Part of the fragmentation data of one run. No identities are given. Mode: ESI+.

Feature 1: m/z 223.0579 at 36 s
90.9765	5
108.8758	6
139.9562	6
149.0232	9
176.9809	31
194.9911	6
199.9965	33
200.0143	8
223.0576	100

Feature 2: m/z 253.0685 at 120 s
77.0436	2
99.9873	4
106.9637	3
111.0229	3
149.9563	3
153.1210	2
153.9352	3
181.1904	3
229.9941	5
253.0682	100

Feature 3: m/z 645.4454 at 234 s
89.0597	4
100.1121	100
198.1124	10
311.1963	9
343.2226	23
438.2960	14

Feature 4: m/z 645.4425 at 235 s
89.0598	5
100.1121	100
198.1122	9
311.1960	10
343.2231	27
438.2967	16

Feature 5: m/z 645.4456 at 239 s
89.0598	5
100.1120	100
198.1122	10
311.1962	5
343.2229	27
438.2958	7

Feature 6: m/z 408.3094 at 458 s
81.0187	100
86.8826	5
94.0265	49
108.0420	9
110.8693	5
122.0575	6
136.0731	8
137.1263	6
150.0891	13
150.1599	5
164.1046	14
178.1208	13
192.1358	11
206.1518	20
221.1746	24
236.1637	7
248.1625	8
250.1775	88
266.1729	14
314.9163	5

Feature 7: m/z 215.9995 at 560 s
87.9771	100
151.9405	4
157.0253	6
173.9888	61
175.0982	5

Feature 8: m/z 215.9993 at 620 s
87.9771	100
173.9886	64

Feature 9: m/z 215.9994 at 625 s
87.9771	100
173.9887	73

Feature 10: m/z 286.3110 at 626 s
85.1013	17
268.2267	5
286.3103	100

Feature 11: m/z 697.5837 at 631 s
380.2446	2
387.2982	33
415.3294	16
531.1274	2
697.5861	100

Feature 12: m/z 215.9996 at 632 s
87.9771	100
173.9887	59

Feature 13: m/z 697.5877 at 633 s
387.2986	37
415.3299	14
466.9926	2
697.5858	100

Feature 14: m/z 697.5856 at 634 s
83.9013	2
300.0880	2
345.3000	2
387.2987	36
415.3304	16
560.5413	2
697.5858	100

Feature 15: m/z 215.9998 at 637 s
87.9771	100
173.9888	72

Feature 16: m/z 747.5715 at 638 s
83.0856	4
91.9068	3
133.1344	3
164.8854	3
177.8505	3
191.2353	3
195.1001	3
197.0787	12
287.7753	3
356.1220	3
414.7351	3
491.3341	10
747.5745	100

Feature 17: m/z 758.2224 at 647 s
91.0574	34
149.0449	11
167.0556	36
221.0855	8
225.0438	19
239.0957	25
281.0510	13
283.0304	6
285.0107	7
299.0621	100
344.9776	17
355.0686	19
359.0286	36
415.0377	19
429.0906	8
503.1081	6

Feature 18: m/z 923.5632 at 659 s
537.2259	100
613.2427	13
645.2678	24
923.5685	28

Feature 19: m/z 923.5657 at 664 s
421.9474	4
537.2264	100
613.2419	9
645.2699	40
923.5640	36

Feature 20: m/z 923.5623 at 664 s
537.2263	100
581.2165	5
613.2454	7
645.2684	28
923.5655	23

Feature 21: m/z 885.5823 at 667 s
94.9981	6
494.5670	8
495.5673	10
509.5248	7
533.2550	56
535.2700	8
547.2708	39
606.2869	35
607.2925	100
607.8624	7
885.5897	83

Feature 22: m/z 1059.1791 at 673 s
494.5640	11
522.5973	100
523.6009	95

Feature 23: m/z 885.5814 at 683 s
198.8226	6
490.1652	7
530.3026	8
547.2688	55
592.2664	7
606.2795	21
607.2909	100
885.5801	73

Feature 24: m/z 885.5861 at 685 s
393.2290	4
473.2317	7
495.5665	7
519.2345	5
533.2538	7
547.2699	63
574.2483	5
606.2839	33
607.2919	98
649.3967	6
819.1342	5
885.5856	100

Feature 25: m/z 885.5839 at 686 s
334.9412	5
361.0504	5
495.5713	6
519.2418	5
547.2695	63
578.2552	6
606.2830	25
607.2912	100
647.2996	4
885.5839	86

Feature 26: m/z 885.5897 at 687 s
423.4553	4
473.2329	5
474.2425	4
519.2370	6
533.2554	4
547.2706	67
578.2510	5
591.2603	8
592.2675	6
606.2845	26
607.2914	100
885.5870	74

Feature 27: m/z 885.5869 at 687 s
459.2191	5
460.2252	5
473.2335	6
495.5727	4
519.2398	4
547.1923	5
547.2700	67
575.2661	4
578.2491	7
591.2608	7
592.2680	5
606.2845	27
607.2912	100
804.4949	5
885.5853	95

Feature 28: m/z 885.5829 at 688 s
459.2206	6
474.2372	4
519.2364	9
533.2588	6
547.2697	80
591.2616	8
606.2859	29
607.2912	100
815.2066	4
885.5838	95

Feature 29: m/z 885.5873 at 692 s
473.2320	4
474.2440	4
519.2425	8
547.2703	81
578.2502	7
591.2596	6
592.2610	6
606.2831	35
607.2917	100
885.5870	98

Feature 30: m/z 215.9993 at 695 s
87.9770	100
173.9886	63

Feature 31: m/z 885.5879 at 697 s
86.1220	5
143.1676	5
185.9991	6
284.7435	5
459.2102	7
473.2294	7
495.5724	8
519.2357	11
547.2703	85
578.2491	9
606.2856	32
607.2922	100
885.5871	95

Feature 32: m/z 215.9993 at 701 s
87.9771	100
173.9886	60

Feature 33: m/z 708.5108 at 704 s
327.0790	8
383.1399	32
384.1461	5
439.2035	67
440.2030	5
495.2658	100
496.2686	9
497.2708	10
551.3298	53
552.3275	4
553.3346	11
607.3903	67
609.3959	9
663.4551	56
665.4572	6

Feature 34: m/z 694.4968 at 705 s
327.0759	9
383.1407	28
439.2029	52
495.2655	100
551.3287	54
607.3907	57
663.4536	48

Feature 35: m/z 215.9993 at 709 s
87.9771	100
173.9887	63

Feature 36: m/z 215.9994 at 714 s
87.9770	100
173.9885	64

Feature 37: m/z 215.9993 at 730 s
87.9771	100
173.9886	64

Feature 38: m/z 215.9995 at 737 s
87.9771	100
173.9886	66

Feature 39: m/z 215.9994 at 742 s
87.9770	100
173.9886	64

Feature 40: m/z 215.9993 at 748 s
87.9771	100
173.9886	64

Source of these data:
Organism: Tunicata
Acquired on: Q Exactive
Preparation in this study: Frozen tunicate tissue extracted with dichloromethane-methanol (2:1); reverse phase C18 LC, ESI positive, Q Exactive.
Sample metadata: method: C18 reverse phase, ESI positive, Q Exactive; material: tunicate tissue; extract: dichloromethane-methanol (2:1)
Data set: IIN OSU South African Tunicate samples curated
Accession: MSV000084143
